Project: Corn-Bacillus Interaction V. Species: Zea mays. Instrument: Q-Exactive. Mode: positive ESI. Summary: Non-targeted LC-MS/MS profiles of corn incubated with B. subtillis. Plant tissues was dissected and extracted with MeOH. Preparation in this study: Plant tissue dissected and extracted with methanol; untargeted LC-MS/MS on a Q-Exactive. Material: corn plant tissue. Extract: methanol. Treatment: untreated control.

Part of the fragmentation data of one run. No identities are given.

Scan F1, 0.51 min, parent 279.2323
# ++++ [over 50%]
174.9690 235.1443
# +++ [15 to 50%]
134.0601
# ++ [4 to 15%]
81.0708 85.0291 88.0403 95.0866 101.0608 104.0536 107.0497 109.1022 120.0823 121.0299 132.9602 149.0254 150.0599 152.9657 176.0733 180.0716 186.9715 198.9709 216.9818 219.0603 220.9780 234.9900 235.1225 253.0043

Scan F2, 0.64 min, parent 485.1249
# ++++ [over 50%]
347.0952 485.1268
# +++ [15 to 50%]
348.0997
# ++ [4 to 15%]
203.0562

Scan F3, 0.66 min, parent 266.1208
# ++++ [over 50%]
147.0442 204.1022
# +++ [15 to 50%]
173.0124 205.1056 219.0180 244.9970 263.0074
# ++ [4 to 15%]
148.0477 155.0016 182.9967 186.9916 201.0072 205.0025 237.0282

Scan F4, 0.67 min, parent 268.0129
# ++++ [over 50%]
130.9820 173.0123 219.0179 244.9969 263.0073
# +++ [15 to 50%]
116.9664 147.0441 155.0017 186.9916 196.9925 201.0070 204.1020 205.0020 205.1054 237.0281 250.9665
# ++ [4 to 15%]
80.9460 88.9920 121.0298 123.0442 136.0636 140.9858 148.0477 157.0174 158.9988 161.0142 168.9809 175.0283 182.9967 191.0257 224.9877 226.0563 226.9901 246.0006 262.9818 264.0105

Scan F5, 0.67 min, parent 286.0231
# ++++ [over 50%]
244.9969 263.0073
# +++ [15 to 50%]
173.0123 186.9916 201.0071 219.0179
# ++ [4 to 15%]
130.9820 155.0017 157.0172 158.9965 164.0344 175.0280 182.9963 191.0222 205.0020 226.9862 237.0284 246.0005 250.9665 264.0110 281.0177

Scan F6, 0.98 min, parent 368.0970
# ++++ [over 50%]
206.0427
# +++ [15 to 50%]
185.0447 368.0969
# ++ [4 to 15%]
85.0657 153.0929 188.0732 207.0301 207.0482 207.0656 229.0993 232.9306 250.9433

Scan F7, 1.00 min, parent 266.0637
# ++++ [over 50%]
204.1022
# +++ [15 to 50%]
147.0443
# ++ [4 to 15%]
136.0775 148.0478 205.1058 234.0415 266.0636

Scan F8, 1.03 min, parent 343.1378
# ++++ [over 50%]
117.0912 343.1367
# ++ [4 to 15%]
85.0294 99.0815 118.0959 163.0986 181.0511 259.1229 302.1288
# + [up to 4%]
132.0452 164.0363

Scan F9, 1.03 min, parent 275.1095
# ++++ [over 50%]
275.1101
# +++ [15 to 50%]
174.9717
# ++ [4 to 15%]
84.9604 88.0403 125.0612 144.1033 210.9545 217.1081 232.9316 235.1723 253.8848
# + [up to 4%]
86.0971 88.0354 128.0723 132.9595 134.0455 143.0717 151.0418 159.0546 166.0522 191.1696 204.9357 212.0932 228.9644 240.0897 247.9427 252.9219 256.9117

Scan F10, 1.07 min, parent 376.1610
# ++++ [over 50%]
127.0406 180.0319
# +++ [15 to 50%]
128.0441
# ++ [4 to 15%]
85.0292 151.0408 152.0445 155.0724 181.0340 195.0516 198.0424 199.0618

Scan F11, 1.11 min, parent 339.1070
# ++++ [over 50%]
177.0524
# +++ [15 to 50%]
339.1056
# ++ [4 to 15%]
143.0718 161.0836 178.0561 185.0454 219.0219 237.0324

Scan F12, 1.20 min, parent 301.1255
# ++++ [over 50%]
301.1256
# ++ [4 to 15%]
85.0293 86.0969 97.0294 139.0402 140.0717 182.0838 238.9887 257.0021
# + [up to 4%]
84.9605 254.9374 261.1864

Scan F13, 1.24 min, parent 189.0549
# ++++ [over 50%]
139.9822 167.9796
# +++ [15 to 50%]
85.0294 97.0286 105.9631 116.9663 119.0177 128.0231 166.0389 166.9837 175.0443
# ++ [4 to 15%]
80.9457 84.0451 84.9601 88.9536 95.0501 98.9766 110.0138 110.9766 115.9712 116.9874 121.9677 137.9887 138.9876 146.0621 149.9552 154.9715 157.0332 165.9843 169.0198 187.0301

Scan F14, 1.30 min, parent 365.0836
# ++++ [over 50%]
185.0423
# +++ [15 to 50%]
347.0983
# ++ [4 to 15%]
77.8769 85.0294 90.9724 90.9774 97.0291 136.0634 169.0880 203.0350 203.0551 205.0471 323.0648 343.8860 347.0580

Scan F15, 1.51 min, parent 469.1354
# ++++ [over 50%]
347.0954 469.1317
# +++ [15 to 50%]
138.0550 348.1055
# ++ [4 to 15%]
110.0615 140.0683 166.0524 259.0832

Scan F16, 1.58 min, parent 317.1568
# ++++ [over 50%]
317.1565
# ++ [4 to 15%]
86.0972 261.1337
# + [up to 4%]
84.9608 111.0753 116.1086 137.0613 149.0615 155.0724 157.0888

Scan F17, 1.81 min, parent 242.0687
# ++++ [over 50%]
196.0606 224.0556
# +++ [15 to 50%]
166.0501 197.0123 209.0321
# ++ [4 to 15%]
84.0453 86.0967 98.9756 116.9873 137.0489 138.0566 153.0437 158.9986 177.0074 181.0394 194.0087 197.0664 197.1285 210.0391 215.0230 225.0587

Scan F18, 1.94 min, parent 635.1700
# ++++ [over 50%]
410.1061
# +++ [15 to 50%]
248.0529 411.1100
# ++ [4 to 15%]
147.0808 185.0426 264.0752 380.0954 409.1842

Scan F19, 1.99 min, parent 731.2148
# ++++ [over 50%]
178.0500
# +++ [15 to 50%]
166.0501 194.0449 196.0606
# ++ [4 to 15%]
150.0551 179.0534 212.0555

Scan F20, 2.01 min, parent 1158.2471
# ++++ [over 50%]
240.0180 270.0284 280.0123 294.0282 312.0384 429.0610 485.0499 605.0938
# +++ [15 to 50%]
84.9599 224.0234 226.0393 228.0181 242.0368 252.0185 254.0379 258.0287 262.0023 268.0128 272.0439 278.0014 282.0282 292.0171 310.0280 352.0414 387.0502 411.0490 417.0674 427.0529 430.0725 486.0560 503.0610 606.1108
# ++ [4 to 15%]
194.0157 276.0221 295.0356 296.0126

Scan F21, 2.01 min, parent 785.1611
# ++++ [over 50%]
185.0422 294.0281
# +++ [15 to 50%]
84.9599 176.0318 240.0179 252.0182 254.0335 258.0286 262.0020 270.0280 272.0439 280.0129 282.0284 312.0381 387.0507 412.0902 429.0603 485.0492
# ++ [4 to 15%]
166.0522 186.0484 194.0159 212.0265 224.0263 228.0185 231.0511 259.0425 268.0165 277.9963 288.0439 292.0177 381.1064 411.0566 426.1098 430.0732 486.0636 503.0714

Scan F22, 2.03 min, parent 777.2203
# ++++ [over 50%]
166.0500 194.0450 196.0606 224.0556
# +++ [15 to 50%]
212.0555 242.0660
# ++ [4 to 15%]
110.0601 123.0442 137.0473 153.0546 167.0536 181.0370 195.0484 197.0640 225.0594

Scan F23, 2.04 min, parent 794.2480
# ++++ [over 50%]
196.0605 224.0556 242.0660
# +++ [15 to 50%]
166.0500 194.0449
# ++ [4 to 15%]
153.0546 181.0370 197.0639 212.0554 225.0594 243.0692

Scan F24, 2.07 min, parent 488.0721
# ++++ [over 50%]
284.0441 300.0387 302.0539 324.0394 342.0496
# +++ [15 to 50%]
98.9764 140.0702 219.0215 237.0317 282.0284 312.0443 318.0552 322.0290 340.0350 358.0461
# ++ [4 to 15%]
84.9605 85.0290 97.0296 116.9873 128.9866 144.9826 162.9938 166.0518 240.0219 241.0281 254.0367 256.0524 266.0362 270.0318 278.0374 285.0523 301.0452 316.0369 325.0482 343.0593 382.0513

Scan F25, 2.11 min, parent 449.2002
# ++++ [over 50%]
287.1463
# +++ [15 to 50%]
288.1497
# ++ [4 to 15%]
166.0501 215.1257 449.1996

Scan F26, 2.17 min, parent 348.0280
# ++++ [over 50%]
209.9848
# +++ [15 to 50%]
181.9898 212.0009 221.9850 237.9798 239.9956 255.9900 265.9742 307.0007
# ++ [4 to 15%]
90.9477 95.0491 99.9482 113.9650 128.9637 136.0411 151.9792 155.9763 162.0092 164.0363 169.9923 182.9952 200.0027 210.9872 212.9854 225.9834 227.9997 230.9951 241.0021 243.9741 250.0062 266.9821 268.0170 283.9850 285.9858 325.0123

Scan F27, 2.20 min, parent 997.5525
# ++++ [over 50%]
493.2812
# +++ [15 to 50%]
494.2849
# ++ [4 to 15%]
155.1181 229.2057 251.0741 265.0859 505.2830 506.2943

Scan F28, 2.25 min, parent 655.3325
# ++++ [over 50%]
265.0862 655.3357
# +++ [15 to 50%]
84.0818 119.0503 153.1044 155.1201 266.0885 419.2039 448.2328 462.2391 493.2886 535.3021 619.3251
# ++ [4 to 15%]
98.0974 110.0972 120.0583 184.1461 194.1049 198.1618 449.2332 463.2510 517.2910 601.3120 612.3041 620.3282 637.3304

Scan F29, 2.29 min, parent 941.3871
# ++++ [over 50%]
515.2626
# +++ [15 to 50%]
449.1152 516.2662
# ++ [4 to 15%]
101.0608 101.9983 117.9709 227.9095 395.7840 540.4102 550.0706 806.3917

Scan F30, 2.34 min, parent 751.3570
# ++++ [over 50%]
363.1417 379.0876 380.0912
# +++ [15 to 50%]
113.0210 147.0442 169.0472 185.0420 231.0475 364.1451 751.3566
# ++ [4 to 15%]
83.0106 95.0103 96.0182 97.0262 112.1123 125.0210 127.0367 128.0450 129.1387 141.0524 157.0473 158.0547 186.0480 200.0317 201.0368 203.0527 204.1023 216.0276 230.0427 232.0545 365.1476 381.0926 410.1064 411.1094
